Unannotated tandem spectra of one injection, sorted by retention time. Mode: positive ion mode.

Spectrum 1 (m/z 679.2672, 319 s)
337.106 40
338.110 10
339.115 4
365.135 100
366.144 26
367.133 3
615.175 2

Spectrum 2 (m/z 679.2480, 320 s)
337.105 53
338.109 12
338.142 4
339.109 2
365.136 100
365.780 2
366.142 23
367.141 5
410.766 2
438.797 2
531.299 2
548.764 2
670.961 2

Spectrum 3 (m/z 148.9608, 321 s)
105.031 100
116.970 45
132.092 50
148.963 73

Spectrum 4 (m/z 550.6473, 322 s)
198.185 44
227.107 44
229.036 59
270.272 41
279.116 64
298.346 67
299.342 46
318.802 44
332.978 51
333.318 54
337.092 51
338.108 100
352.136 64
378.336 49
431.254 62
448.793 41
479.834 54
536.784 80
547.175 51
547.205 41
547.471 49
548.518 51
549.049 49

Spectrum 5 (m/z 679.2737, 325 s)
200.009 2
247.832 2
274.193 2
337.102 66
338.109 19
365.081 3
365.140 100
366.142 26
367.146 7
486.260 3

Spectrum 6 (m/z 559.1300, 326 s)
212.033 1
223.063 3
224.065 2
225.055 4
226.089 1
243.071 1
268.991 1
272.968 1
285.009 1
300.033 1
300.061 2
337.107 2
338.111 1
346.967 1
351.202 1
354.999 2
355.072 2
356.070 2
357.067 2
358.068 2
360.066 1
371.077 1
372.094 3
373.101 4
374.098 2
375.097 2
376.059 1
401.181 1
415.139 1
419.258 1
467.250 1
492.023 1
507.093 1
518.981 1
557.497 2
559.131 100

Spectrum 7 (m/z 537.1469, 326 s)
149.024 8
151.041 8
192.001 9
192.885 9
192.977 9
207.022 12
212.007 7
223.066 50
224.081 8
225.045 37
228.044 6
267.000 12
281.284 6
282.053 5
285.006 8
286.009 9
287.005 16
288.955 6
297.076 11
299.063 54
300.061 12
305.023 5
307.922 5
337.116 10
338.112 8
341.030 6
355.073 100
356.072 54
357.066 16
360.016 9
371.102 53
372.100 23
373.101 23
471.791 6
494.890 6
522.584 6

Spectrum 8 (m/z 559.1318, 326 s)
197.072 1
209.031 1
210.013 2
223.060 1
225.066 1
227.036 2
237.109 1
248.920 1
249.107 1
270.981 2
283.046 1
298.081 1
299.025 1
302.067 1
303.053 2
316.088 1
355.076 2
356.093 1
357.067 6
365.124 1
371.103 2
372.110 2
373.099 5
374.101 4
375.107 1
387.044 1
401.017 1
416.052 1
419.398 1
442.034 1
501.251 1
524.156 1
532.135 1
547.475 2
552.355 1
559.133 100

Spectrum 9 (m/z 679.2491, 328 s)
137.105 2
286.034 2
337.110 58
338.112 15
365.138 100
366.141 29
367.145 7
598.756 2
662.273 2
677.493 4

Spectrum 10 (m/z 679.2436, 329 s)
188.102 2
237.107 3
244.104 3
337.104 40
337.238 3
338.108 15
359.792 2
365.135 100
366.138 36
367.142 3
368.148 2

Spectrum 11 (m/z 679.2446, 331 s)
108.082 2
186.122 3
247.827 2
290.140 2
337.104 62
338.107 12
349.260 2
363.240 2
365.091 6
365.137 100
366.140 25
367.147 6
368.139 2
376.097 2
379.129 2
451.189 2
493.085 3
514.061 3
524.032 2
595.387 3
621.407 2
647.316 2
656.115 2
671.208 2

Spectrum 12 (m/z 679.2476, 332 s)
121.101 3
233.075 2
307.022 2
337.105 51
338.110 6
339.110 3
365.136 100
366.142 26
367.143 9
506.927 2
605.944 2
610.061 2

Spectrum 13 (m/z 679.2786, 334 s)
162.908 2
230.156 2
337.105 66
338.104 11
365.136 100
366.140 34
367.150 2
529.530 3
639.013 2

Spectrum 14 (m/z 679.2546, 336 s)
244.163 2
283.261 2
337.105 66
337.169 2
338.109 8
351.216 4
365.137 100
366.140 26
611.326 2
675.805 2
676.104 2
677.596 2

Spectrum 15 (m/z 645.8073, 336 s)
99.079 6
117.092 22
137.109 13
138.990 6
166.127 11
175.129 25
176.146 8
204.174 8
205.135 7
217.103 5
233.173 6
273.184 6
291.216 6
292.170 10
309.156 5
333.136 6
334.840 4
336.330 6
337.106 100
337.148 5
347.030 5
349.267 8
357.130 5
366.161 6
367.282 12
389.295 5
391.305 12
443.660 4
468.238 7
483.342 6
582.386 5
585.364 5
617.484 11
643.443 13
643.578 18
644.004 6

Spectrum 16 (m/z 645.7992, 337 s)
98.065 5
99.076 6
108.085 5
117.089 28
118.092 6
135.116 6
137.103 12
139.002 6
153.002 7
157.114 9
175.130 24
190.915 5
196.094 6
209.081 10
221.070 6
231.157 5
233.184 13
234.184 12
251.174 8
255.124 7
261.195 8
291.214 9
299.041 6
299.141 10
329.098 5
337.106 100
342.766 5
347.249 7
367.265 7
392.300 5
425.313 11
443.265 5
562.245 5
576.347 7
643.589 26
643.997 7

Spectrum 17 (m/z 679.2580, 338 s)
273.185 3
337.106 50
338.107 12
365.137 100
366.140 18
367.139 4
677.444 2

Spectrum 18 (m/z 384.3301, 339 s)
123.077 6
145.045 7
221.081 10
226.217 6
254.254 7
263.897 7
315.063 10
321.320 8
338.330 16
339.344 8
340.336 6
345.339 6
351.289 8
354.936 10
363.800 8
382.410 7
384.328 100

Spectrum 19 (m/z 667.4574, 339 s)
143.042 13
153.007 17
211.092 15
239.787 23
241.049 13
244.169 15
267.193 26
278.919 15
325.214 25
337.097 24
338.107 20
351.185 19
353.797 15
391.299 37
393.318 18
411.824 15
431.106 14
438.291 14
445.242 15
465.285 14
465.798 21
467.811 24
496.328 22
515.317 14
525.863 15
566.108 16
569.197 16
582.379 15
608.435 21
621.406 23
624.381 20
643.611 14
644.592 32
664.443 23
665.434 26
667.457 100

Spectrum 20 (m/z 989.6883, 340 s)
83.080 4
144.956 5
186.116 8
206.135 7
313.195 4
331.245 5
337.107 12
371.017 5
389.263 7
400.337 5
403.806 4
404.754 4
465.315 6
505.342 5
586.688 4
594.086 5
718.664 4
750.292 6
783.738 5
815.044 5
898.156 4
903.010 6
966.825 4
986.199 7
987.195 4
987.726 25
989.684 100

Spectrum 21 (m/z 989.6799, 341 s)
154.964 8
157.117 7
215.142 9
219.123 4
235.108 6
243.163 9
277.209 4
302.213 12
337.109 4
338.103 6
339.183 5
348.903 5
365.135 7
368.237 4
371.266 7
427.757 4
470.322 7
483.310 6
523.407 7
568.974 5
618.156 6
621.410 6
674.849 8
822.738 5
824.533 6
874.827 5
952.451 6
954.081 4
968.777 5
974.329 8
983.052 5
985.519 7
986.274 5
987.232 7
987.730 16
989.681 100

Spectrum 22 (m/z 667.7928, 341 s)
87.042 10
108.077 9
118.090 7
123.120 8
131.052 8
137.061 6
155.079 12
175.127 8
175.137 12
204.150 8
232.111 10
261.134 7
286.861 11
301.869 6
306.202 10
309.268 6
319.237 7
331.225 7
334.790 8
337.113 9
340.239 8
344.227 11
355.196 8
379.333 7
387.235 11
475.160 7
499.051 6
511.325 7
531.328 7
606.122 9
647.688 7
660.485 7
660.790 7
665.434 7
665.635 9
667.783 100

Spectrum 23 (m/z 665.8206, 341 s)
117.088 75
135.092 42
137.101 69
157.118 46
166.124 50
175.134 54
186.124 67
195.146 73
204.154 56
213.121 60
218.108 48
232.796 60
261.134 62
279.125 65
285.094 75
298.799 81
302.215 42
311.296 73
337.120 73
350.171 50
380.241 52
380.747 52
384.331 73
391.299 75
475.297 46
495.344 58
497.274 52
501.263 54
548.098 42
549.123 42
551.329 79
552.433 52
608.405 48
610.555 46
643.588 100
663.443 85

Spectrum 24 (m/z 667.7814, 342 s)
99.076 9
108.084 14
117.089 27
168.102 15
175.133 34
231.087 10
233.129 13
247.828 25
271.129 10
285.002 11
310.103 9
318.680 11
337.106 35
352.146 10
372.800 10
389.297 11
391.316 15
391.787 12
393.837 10
419.318 12
438.797 12
440.208 9
495.313 10
505.342 13
525.350 18
557.063 10
559.553 12
628.313 10
638.835 10
642.434 12
643.588 12
649.172 10
664.457 11
665.614 11
666.147 24
667.789 100

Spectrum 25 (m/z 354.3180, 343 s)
75.023 8
76.998 4
113.056 3
113.075 6
117.070 14
121.067 4
125.132 4
143.086 4
145.101 5
147.082 18
169.084 4
175.155 4
188.015 6
197.173 4
219.183 3
223.222 4
225.089 5
229.058 7
230.868 4
234.085 5
239.082 6
239.236 4
256.218 4
272.056 4
287.093 5
293.263 6
313.296 42
314.274 3
327.033 5
327.156 4
331.305 100
332.308 15
337.203 4
349.324 7
352.221 4
354.322 32

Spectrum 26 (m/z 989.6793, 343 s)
115.955 7
162.905 10
196.089 6
233.175 5
240.885 7
260.091 5
302.210 8
305.079 6
313.232 5
429.280 6
448.309 9
477.140 7
537.067 8
595.093 7
661.458 6
674.917 5
679.461 10
698.166 6
795.530 5
853.572 6
854.766 6
861.357 6
883.110 6
898.623 7
927.778 5
931.101 5
951.890 6
952.460 6
985.475 6
986.646 5
987.203 18
987.699 9
989.686 100

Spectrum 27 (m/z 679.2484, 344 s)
233.171 2
337.104 50
338.109 12
365.137 100
366.138 27
367.144 3

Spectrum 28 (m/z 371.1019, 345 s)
75.021 7
77.000 5
91.052 5
103.132 8
133.098 12
149.064 5
177.137 7
231.027 6
239.970 5
247.239 7
266.998 5
268.951 4
268.987 8
281.055 10
285.013 15
286.010 5
293.169 4
299.063 7
305.255 5
313.315 5
315.101 4
325.862 7
329.283 5
331.275 5
332.117 5
338.929 4
355.070 100
355.112 4
356.072 18
357.075 16
369.306 13
369.345 4
369.433 15

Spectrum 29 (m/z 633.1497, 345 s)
133.084 2
163.147 2
207.014 2
223.062 5
224.056 1
241.093 1
267.026 2
281.057 3
284.040 2
286.000 1
287.006 3
293.207 1
295.102 1
295.169 2
299.084 1
355.079 1
357.067 8
360.044 1
371.103 4
372.099 3
373.103 7
374.103 4
381.341 3
425.306 1
431.100 2
432.063 1
447.127 2
489.321 2
491.280 1
493.042 1
504.072 1
509.212 1
563.371 2
616.530 2
629.582 2
633.150 100

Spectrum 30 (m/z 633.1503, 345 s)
101.087 2
115.076 2
117.085 2
145.104 2
191.018 2
223.060 6
224.062 4
225.065 2
289.016 2
299.081 5
301.053 3
321.106 2
321.140 2
322.155 2
331.144 2
337.107 5
355.068 6
356.070 3
357.051 3
357.071 3
358.068 5
365.130 2
371.103 6
372.107 4
373.094 15
374.069 2
374.116 7
384.764 2
431.085 2
447.112 2
447.140 2
448.113 3
505.114 2
563.638 2
630.373 2
633.150 100

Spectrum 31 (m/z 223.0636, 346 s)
143.973 28
153.995 24
187.980 35
200.973 92
208.032 33
221.141 17
223.064 100

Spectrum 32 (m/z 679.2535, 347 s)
115.071 2
117.087 2
337.105 39
338.109 13
365.136 100
366.142 23
367.150 4
563.363 2

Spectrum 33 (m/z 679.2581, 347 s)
337.104 39
338.102 7
365.136 100
366.141 22
367.143 2
677.512 3

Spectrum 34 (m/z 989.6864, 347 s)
117.088 4
175.127 9
185.095 3
215.141 4
246.913 3
313.204 6
337.077 3
337.112 7
365.131 7
568.719 3
569.396 3
586.757 3
622.426 3
679.496 3
689.499 3
719.487 3
737.491 3
744.832 4
765.005 4
772.494 3
785.437 4
853.599 3
871.050 3
906.537 3
911.612 3
930.084 3
931.294 5
943.656 3
953.140 3
968.636 4
969.643 3
972.453 3
985.756 3
987.200 8
987.709 8
989.684 100

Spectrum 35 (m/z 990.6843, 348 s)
101.094 3
183.031 3
215.139 4
291.216 5
309.131 3
314.143 3
331.211 3
337.112 11
414.828 3
418.117 4
445.274 3
447.310 4
449.321 3
481.429 4
524.460 3
525.477 3
549.753 3
585.434 4
603.336 4
621.408 7
626.385 3
679.491 4
715.553 3
735.484 3
854.593 3
901.588 5
922.977 3
926.048 3
952.837 3
987.217 6
987.277 6
987.701 16
988.206 7
988.689 3
989.098 3
990.684 100

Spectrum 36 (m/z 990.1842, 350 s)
81.027 2
101.104 2
157.101 3
175.137 2
224.907 2
337.106 7
338.110 2
360.127 2
360.243 3
365.143 4
367.146 2
389.256 2
425.141 2
475.186 3
505.337 2
521.179 3
574.388 2
639.289 3
660.548 3
660.937 2
690.139 2
737.503 2
813.141 2
894.460 2
910.604 2
980.273 3
982.079 2
985.729 2
986.559 2
987.204 9
987.616 3
987.711 5
988.155 2
988.210 5
988.385 2
990.180 100

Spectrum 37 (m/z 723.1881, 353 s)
87.040 13
95.080 9
99.077 13
115.072 30
117.089 100
137.105 40
157.119 13
173.116 10
175.133 58
176.136 10
187.116 11
204.152 38
224.167 9
231.157 16
233.173 41
234.179 14
251.194 10
262.193 11
273.189 11
290.220 10
291.214 42
296.269 9
337.108 24
347.243 10
353.055 9
365.136 13
407.302 14
415.249 10
425.308 16
426.313 9
475.292 9
483.356 9
582.433 9
668.122 11
679.449 10
721.600 10

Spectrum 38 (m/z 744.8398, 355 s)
81.026 18
87.038 13
148.933 12
149.044 11
175.133 16
176.130 23
177.109 11
194.117 28
233.172 14
239.099 11
248.976 16
250.146 13
265.044 11
273.173 23
337.093 14
349.262 11
357.208 17
359.025 11
384.749 11
409.270 19
415.243 14
431.075 19
438.262 11
438.295 21
438.795 14
445.259 13
451.240 12
468.309 13
524.851 12
554.377 11
591.912 12
597.205 12
736.184 20
737.951 12
742.228 15
744.848 100

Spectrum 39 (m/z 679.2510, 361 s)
115.069 4
124.096 2
337.105 59
338.055 3
338.106 12
365.136 100
366.140 25
367.143 5
368.138 2
467.309 2
505.339 3
676.802 2

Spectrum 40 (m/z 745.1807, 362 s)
117.088 6
159.132 9
175.973 5
195.150 9
204.159 8
209.124 9
215.148 6
215.172 5
233.172 8
263.101 7
264.178 8
300.070 7
312.226 7
337.107 13
350.275 8
357.199 7
403.283 7
407.296 8
408.253 9
409.775 11
438.767 8
483.357 6
506.028 5
531.108 6
582.154 7
638.411 6
647.552 7
679.456 9
686.464 6
687.474 7
712.392 11
718.980 7
736.452 7
737.821 10
743.180 6
745.180 100

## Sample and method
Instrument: maXis
Run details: run type: blank
Project: DrugMetabolism
Accession: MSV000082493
